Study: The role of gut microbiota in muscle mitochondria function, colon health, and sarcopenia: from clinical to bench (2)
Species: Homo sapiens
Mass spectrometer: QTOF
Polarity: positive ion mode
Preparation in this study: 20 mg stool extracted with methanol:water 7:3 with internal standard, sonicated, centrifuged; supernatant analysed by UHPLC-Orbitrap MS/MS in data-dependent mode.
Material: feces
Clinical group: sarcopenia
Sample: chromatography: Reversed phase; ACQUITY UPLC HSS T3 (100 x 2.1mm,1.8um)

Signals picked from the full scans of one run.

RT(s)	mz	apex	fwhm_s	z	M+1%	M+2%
118	100.076	1.0e5	3	1	3	-
118	122.057	2.7e3	4	-	-	-
118	198.044	2.3e3	3	-	-	-
118	242.113	2.3e3	4	-	-	-
118	239.137	8.4e3	3	1	9	-
118	213.123	5.2e3	3	-	-	-
119	217.155	1.1e4	3	1	10	-
119	199.144	7.5e3	3	1	10	-
120	387.126	4.6e3	3	1	13	-
120	196.144	2.8e3	4	-	-	-
120	279.134	1.9e3	4	1	18	-
121	298.140	3.1e4	3	1	11	2
121	206.093	5.5e3	3	1	10	-
121	231.170	4.6e3	5	1	13	-
121	320.122	2.1e3	3	1	19	-
122	217.104	1.2e4	3	1	6	3
122	182.079	9.7e3	3	1	8	-
122	269.099	5.7e3	3	1	11	-
122	195.122	5.6e3	3	-	-	-
122	111.044	4.1e3	4	1	15	-
122	160.097	3.8e3	4	1	10	-
124	220.118	2.5e4	3	1	8	-
124	203.175	2.2e4	3	1	8	-
124	242.100	1.2e4	3	1	8	-
124	308.196	2.9e3	3	1	19	-
124	84.081	1.9e3	5	-	-	-
124	185.165	5.0e3	3	1	13	-
124	228.123	3.5e3	3	1	13	-
125	299.171	1.8e3	3	-	-	-
126	230.139	3.2e3	2	-	-	-
126	213.123	1.8e3	3	-	-	-
127	295.165	2.7e3	4	1	21	-
127	368.145	2.1e3	10	-	-	-
127	226.107	3.2e3	4	-	-	-
128	271.081	2.1e3	9	-	-	-
128	311.074	2.1e4	3	1	10	-
128	306.118	1.0e4	3	1	12	-
128	127.039	9.7e3	3	1	7	-
128	327.047	5.0e3	3	1	12	7
128	85.029	3.7e3	3	-	-	-
